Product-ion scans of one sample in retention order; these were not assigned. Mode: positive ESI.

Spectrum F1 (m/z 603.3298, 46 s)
strong (>30%): 327.159 345.239 349.141
medium (5-30%): 81.030 121.027 122.026 125.055 209.025 211.072 229.083 239.074 243.171 259.102 271.094 280.141 281.080 328.165 346.243 350.141 379.055 455.222
weak (<5%): 234.111

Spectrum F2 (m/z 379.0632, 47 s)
strong (>30%): 233.029 313.141 379.065
medium (5-30%): 143.003 147.043 151.039 151.073 156.083 160.079 169.026 198.081 208.023 210.990 234.029 257.077 314.149 321.058 349.190 355.043 359.150 377.093 377.145

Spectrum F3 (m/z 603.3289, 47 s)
strong (>30%): 243.169 327.161 345.240 346.244 349.141
medium (5-30%): 78.108 81.030 107.092 147.043 177.056 229.091 233.028 244.174 245.180 259.096 261.177 271.092 281.074 285.110 328.161 350.142 379.052

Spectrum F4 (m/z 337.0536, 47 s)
strong (>30%): 337.056
medium (5-30%): 109.101 119.051 121.031 140.023 147.045 147.121 159.120 162.054 173.134 176.069 181.077 188.071 205.095 218.055 220.078 287.084 297.102 313.019 314.686 315.107 327.149

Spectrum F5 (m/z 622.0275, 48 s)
strong (>30%): 622.028
medium (5-30%): 188.075 228.907 229.085 229.922 230.093 247.930 267.941 281.070 283.007 297.032 334.091 343.057 365.072 367.178 379.063 390.959 417.108 473.079 475.991 540.012 620.323

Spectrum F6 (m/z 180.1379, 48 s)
strong (>30%): 180.139
medium (5-30%): 81.034 84.081 91.023 103.052 105.067 111.969 119.073 121.063 123.040 135.065 138.172 139.962 141.123 150.032 155.954 158.995 162.138 168.980 169.043 170.080 177.039

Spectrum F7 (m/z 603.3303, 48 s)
strong (>30%): 125.056 327.162 345.238 349.142
medium (5-30%): 81.030 159.113 197.041 229.086 239.072 243.175 244.175 259.098 260.096 271.099 281.070 297.105 326.282 328.160 346.248 350.148 379.059 395.073

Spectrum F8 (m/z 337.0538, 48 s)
strong (>30%): 337.054
medium (5-30%): 116.069 119.051 120.100 146.058 160.060 163.148 176.071 177.054 190.051 191.794 205.094 211.203 213.002 215.010 226.967 229.088 231.048 251.068 259.094 315.107 319.056

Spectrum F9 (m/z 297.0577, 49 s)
strong (>30%): 105.032 136.063 175.037
medium (5-30%): 101.058 120.077 133.016 165.051 166.081 172.088 202.007 213.053 231.105 232.101 241.078 251.081 252.063 265.060 273.063 274.075 283.104 285.094 286.068

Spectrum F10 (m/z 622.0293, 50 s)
strong (>30%): 205.100 622.031
medium (5-30%): 137.064 168.005 185.949 188.074 227.990 247.935 288.938 311.944 331.964 349.163 365.008 381.081 382.143 393.297 397.190 410.002 475.992 477.986
weak (<5%): 234.015 327.170

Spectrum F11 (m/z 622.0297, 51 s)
strong (>30%): 622.032
medium (5-30%): 116.070 122.032 187.012 188.066 229.083 244.922 245.934 269.025 298.094 314.140 345.236 350.955 351.950 361.051 362.240 374.951 413.992 457.043 540.001 558.007 619.250

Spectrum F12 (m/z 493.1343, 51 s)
strong (>30%): 265.084 267.100 493.135
medium (5-30%): 105.927 147.047 159.114 189.054 211.075 211.100 229.084 235.125 245.115 246.119 251.074 252.069 257.069 266.092 268.097 289.086 327.157 371.102 405.088

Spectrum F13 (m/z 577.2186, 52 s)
strong (>30%): 349.140
medium (5-30%): 81.031 205.094 251.074 345.241 346.241 350.147
weak (<5%): 125.060 188.067 243.173 253.141 259.092 321.150 351.147

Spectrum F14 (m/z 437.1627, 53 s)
strong (>30%): 437.162
medium (5-30%): 107.051 114.974 116.071 180.920 189.075 197.010 198.981 208.928 209.120 215.068 229.083 242.182 265.061 276.133 313.018 329.103 335.077 335.105 379.060 381.057 395.176

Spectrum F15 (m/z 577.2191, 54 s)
strong (>30%): 349.141
medium (5-30%): 205.092 345.238 346.239 350.145
weak (<5%): 81.031 125.054 147.040 188.067 259.097 351.138

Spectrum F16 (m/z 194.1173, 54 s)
strong (>30%): 194.118
medium (5-30%): 134.020 135.010 143.023 153.056 161.035 161.058 162.033 162.046 170.040 171.044 175.150
weak (<5%): 94.041 113.059 121.059 129.828 152.063 157.114 164.045 168.056 177.123 181.043

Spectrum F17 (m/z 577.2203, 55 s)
strong (>30%): 349.141 350.143
medium (5-30%): 125.058 243.173 345.239 346.243 351.142
weak (<5%): 229.088 355.694 367.151

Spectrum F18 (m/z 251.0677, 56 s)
strong (>30%): 251.068
weak (<5%): 84.080 105.032 120.079 129.100 132.980 147.045 150.990 153.049 170.074 175.042 184.086 195.063 204.041 213.110 220.001 222.130 223.099 240.027 243.096 246.073 249.151

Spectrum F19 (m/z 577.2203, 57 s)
strong (>30%): 349.139
medium (5-30%): 188.072 243.174 346.240 350.147
weak (<5%): 125.061 205.098 259.093 345.235 351.152

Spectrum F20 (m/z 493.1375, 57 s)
strong (>30%): 251.068 265.084 267.100 493.134
medium (5-30%): 147.042 175.040 177.051 188.066 193.088 211.098 227.046 229.076 235.134 243.100 259.100 264.106 266.085 269.088 317.048 332.125 386.105 475.088

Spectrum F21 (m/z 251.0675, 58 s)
strong (>30%): 251.067
weak (<5%): 91.070 111.045 119.112 131.082 147.050 162.053 163.099 166.082 170.975 177.056 177.088 191.104 193.078 195.048 195.067 203.033 212.070 229.089 231.999 234.058 243.055

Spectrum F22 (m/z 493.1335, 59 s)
strong (>30%): 265.081 267.098 493.132
medium (5-30%): 156.082 163.057 167.066 177.053 188.070 211.094 212.098 229.085 230.085 235.127 245.119 248.992 251.068 252.072 259.099 266.081 331.102 386.109 490.146

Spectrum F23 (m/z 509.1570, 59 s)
strong (>30%): 251.068 281.078
medium (5-30%): 177.055 225.074 252.072 282.083 299.089 300.092
weak (<5%): 183.064 259.097 261.099 265.076 269.074

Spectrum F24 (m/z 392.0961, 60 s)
strong (>30%): 230.040 349.142 392.095
medium (5-30%): 90.053 106.072 124.932 133.064 137.057 159.109 177.053 178.092 179.071 197.131 229.088 230.135 239.023 258.169 259.102 264.871 303.056 348.009 379.135

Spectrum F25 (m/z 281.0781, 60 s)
strong (>30%): 281.079
medium (5-30%): 259.096
weak (<5%): 85.028 91.055 107.082 127.038 137.083 145.059 146.111 179.069 201.092 201.924 205.097 219.877 222.781 237.083 244.116 246.098 256.066 261.037 262.119 277.776

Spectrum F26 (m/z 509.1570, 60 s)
strong (>30%): 251.067 281.079
medium (5-30%): 177.056 225.074 252.068 269.078 282.079 299.090
weak (<5%): 122.028 183.063 185.044 226.075 300.092

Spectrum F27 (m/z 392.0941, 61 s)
strong (>30%): 349.142 392.095
medium (5-30%): 84.959 105.034 174.055 175.035 177.087 189.077 201.009 207.073 229.086 233.034 243.099 250.024 254.152 262.108 263.056 292.976 328.049 350.139 378.126 389.036

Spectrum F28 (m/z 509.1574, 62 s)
strong (>30%): 251.068 281.079
medium (5-30%): 225.075 252.071 269.078 282.082 299.089
weak (<5%): 185.042

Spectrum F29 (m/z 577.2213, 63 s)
strong (>30%): 349.141
medium (5-30%): 81.033 188.071 345.240 346.243 350.145
weak (<5%): 125.055 147.045 170.060 205.098 243.175 244.174 259.097 304.038

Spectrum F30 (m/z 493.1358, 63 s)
strong (>30%): 251.070 265.083 266.090 267.098 493.130
medium (5-30%): 137.061 147.056 161.058 177.018 177.051 188.070 189.055 212.104 236.123 245.118 263.126 267.151 268.099 269.073 283.110 314.142 325.126

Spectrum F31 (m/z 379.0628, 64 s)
strong (>30%): 147.043 233.029 379.066
medium (5-30%): 122.099 135.085 148.051 151.035 169.026 170.034 199.040 200.095 220.114 229.058 229.086 257.087 271.104 313.147 314.143 321.113 359.240 377.084 377.159

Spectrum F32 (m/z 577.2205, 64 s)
strong (>30%): 349.143
medium (5-30%): 188.067 244.175 259.098 345.241 346.248 350.144
weak (<5%): 81.031 146.060 205.098 251.068 351.148 367.149

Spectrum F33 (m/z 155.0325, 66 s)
strong (>30%): 137.023 155.030
medium (5-30%): 131.054
weak (<5%): 83.012 95.014 113.965 138.024

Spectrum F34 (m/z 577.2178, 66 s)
strong (>30%): 349.141
medium (5-30%): 146.062 188.071 189.075 195.067 205.098 243.169 244.176 259.096 346.243 350.144
weak (<5%): 125.057 193.054 206.106 243.142 251.076 252.071 260.055 276.079 345.243 351.067 575.194

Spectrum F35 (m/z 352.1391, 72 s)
strong (>30%): 190.085 352.139
medium (5-30%): 144.082 177.039 192.064
weak (<5%): 147.045 191.089 193.049 350.141

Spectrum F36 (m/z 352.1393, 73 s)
strong (>30%): 190.086 352.139
medium (5-30%): 144.079 160.077 177.042 191.088 192.066
weak (<5%): 173.084 350.149

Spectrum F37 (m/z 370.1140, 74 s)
strong (>30%): 193.036 208.060 370.115
medium (5-30%): 147.047 160.040 177.056 178.050 206.045 207.051 209.060 327.155
weak (<5%): 85.025 119.049 145.029 145.046 191.974 194.040 206.089 209.981 351.069

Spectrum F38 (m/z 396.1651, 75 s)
strong (>30%): 234.111 396.166
medium (5-30%): 175.061 189.078 190.085 216.104 232.098 234.078 235.114 394.148
weak (<5%): 127.040

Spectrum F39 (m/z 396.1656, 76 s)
strong (>30%): 232.097 234.113 396.166
medium (5-30%): 175.062 189.077 190.085 235.114 394.150
weak (<5%): 188.072 191.086 233.099

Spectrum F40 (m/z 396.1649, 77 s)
strong (>30%): 232.096 234.111 396.166
medium (5-30%): 175.061 189.078 190.085 216.101 235.116 394.149
weak (<5%): 174.055 233.100

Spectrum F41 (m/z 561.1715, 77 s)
strong (>30%): 146.059 188.070 205.097
medium (5-30%): 118.065 144.080 170.059 189.073 192.065 206.099
weak (<5%): 132.080 147.063 159.091 177.051

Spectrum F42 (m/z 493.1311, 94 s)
strong (>30%): 493.133
medium (5-30%): 163.037 163.060 171.103 177.056 193.045 265.084 491.209
weak (<5%): 121.033 124.036 127.034 145.028 190.084 197.077 201.119 229.089 265.150 266.086 490.162 490.198 491.136 491.175

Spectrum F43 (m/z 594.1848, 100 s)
strong (>30%): 207.064
medium (5-30%): 147.042 175.037 208.068 369.117
weak (<5%): 119.047 370.126

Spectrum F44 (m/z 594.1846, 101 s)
strong (>30%): 207.065
medium (5-30%): 119.049 163.064 175.039 208.068 223.059 349.144 369.120 591.255 592.252
weak (<5%): 97.063 176.071 177.052 177.072 225.070 293.103 370.117 574.257

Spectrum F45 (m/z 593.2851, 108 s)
strong (>30%): 274.143
medium (5-30%): 172.076 202.085 256.132 275.147
weak (<5%): 177.055 257.133

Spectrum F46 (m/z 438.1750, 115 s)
strong (>30%): 204.064 258.112 276.123 438.177
medium (5-30%): 175.039 188.070 192.064 193.049 203.053 203.181 205.073 216.100 218.078 219.063 221.191 240.103 259.056 259.116 274.144 277.128 396.215 436.164

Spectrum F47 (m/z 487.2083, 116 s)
strong (>30%): 193.048 207.066 259.096 487.209
medium (5-30%): 85.027 144.079 160.078 162.093 175.039 177.052 179.070 197.078 208.068 223.095 229.046 229.084 243.105 260.100 274.065 323.127 484.183 485.197

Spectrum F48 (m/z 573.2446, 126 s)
strong (>30%): 573.245
medium (5-30%): 160.076 175.037 177.056 205.132 207.065 229.085 243.172 251.093 264.122 345.241 349.141 366.137
weak (<5%): 81.031 119.047 167.069 170.058 173.062 181.049 223.094 269.076 369.121

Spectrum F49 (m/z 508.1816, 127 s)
strong (>30%): 207.064 242.117 260.128 281.079 508.182
medium (5-30%): 121.063 138.091 147.043 175.038 176.042 188.071 208.068 210.090 212.069 229.085 243.122 251.067 261.131 299.088 351.109 369.117 506.206

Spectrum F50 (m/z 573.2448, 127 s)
strong (>30%): 573.246
medium (5-30%): 160.075 175.037 205.132 207.065 345.241 349.141 366.133
weak (<5%): 81.029 146.059 147.044 177.053 181.046 219.066 223.093 229.086 232.097 234.115 243.172 264.123 367.142 571.285

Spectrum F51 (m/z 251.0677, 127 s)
strong (>30%): 249.113 251.068
medium (5-30%): 81.036 119.081 120.081 144.060 161.134 171.083 174.063 189.065 194.096 195.062 195.141 209.115 215.080 217.157 232.109 233.159 235.174 237.014 238.112 244.082

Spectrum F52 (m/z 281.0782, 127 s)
strong (>30%): 121.028 265.072 281.079
medium (5-30%): 127.038 129.103 134.063 135.040 136.048 137.005 139.041 173.057 175.039 216.067 223.065 234.072 235.076 244.061 262.034 262.070 264.099 271.128 279.085

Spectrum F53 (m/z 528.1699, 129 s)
strong (>30%): 222.076
medium (5-30%): 127.038 207.053 223.077 245.081 249.113 528.172
weak (<5%): 121.029 177.053 205.124

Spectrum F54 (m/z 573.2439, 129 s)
strong (>30%): 573.246
medium (5-30%): 134.060 160.075 175.039 207.066 232.097 264.122 349.139 366.131
weak (<5%): 119.050 147.045 161.080 184.075 186.055 205.135 208.066 229.087 324.120 344.096 351.112 367.134 571.265

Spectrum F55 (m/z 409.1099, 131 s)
strong (>30%): 215.032 323.072 409.111
medium (5-30%): 175.040 190.049 217.086 229.084 246.110 247.089 247.116
weak (<5%): 121.064 159.036 187.037 203.069 207.058 245.080 263.051 264.051 324.073 389.154 390.211 407.165

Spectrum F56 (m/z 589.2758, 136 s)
strong (>30%): 589.276
medium (5-30%): 121.028 160.075 175.038 177.053 183.064 205.134 207.063 223.095 280.097 364.155 382.164 587.259
weak (<5%): 147.043 165.055 208.069 260.132 275.128 327.154 345.236 365.100 366.133

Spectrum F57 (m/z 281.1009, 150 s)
strong (>30%): 191.034 209.045 217.087 281.103
medium (5-30%): 161.058 163.040 175.074 189.092 203.070 221.081 245.081 246.082 263.092
weak (<5%): 121.023 161.093 173.057 176.081 192.037 218.090 230.057 235.095 264.096

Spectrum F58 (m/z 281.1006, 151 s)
strong (>30%): 191.034 209.045 281.103
medium (5-30%): 163.038 175.075 189.091 192.036 203.069 217.086 221.080 245.080 263.093
weak (<5%): 131.086 161.094 164.043 173.095 176.080 210.047 218.085 235.097 246.083 264.094

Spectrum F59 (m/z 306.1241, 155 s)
strong (>30%): 130.064 249.101 306.124
medium (5-30%): 131.053 147.049 173.060 189.055 247.082 248.093 250.106 289.057 291.090
weak (<5%): 148.041 177.064 178.073 186.031 188.075 198.078 222.094 259.060 290.060 290.088

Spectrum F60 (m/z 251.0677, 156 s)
strong (>30%): 251.066
medium (5-30%): 84.083 85.063 109.099 111.046 123.121 131.047 132.101 143.066 149.133 151.077 161.091 177.123 189.057 189.073 189.139 194.022 197.103 215.986 232.090 235.095 243.048

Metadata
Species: Citrus sinensis
MS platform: maXis 4G
Preparation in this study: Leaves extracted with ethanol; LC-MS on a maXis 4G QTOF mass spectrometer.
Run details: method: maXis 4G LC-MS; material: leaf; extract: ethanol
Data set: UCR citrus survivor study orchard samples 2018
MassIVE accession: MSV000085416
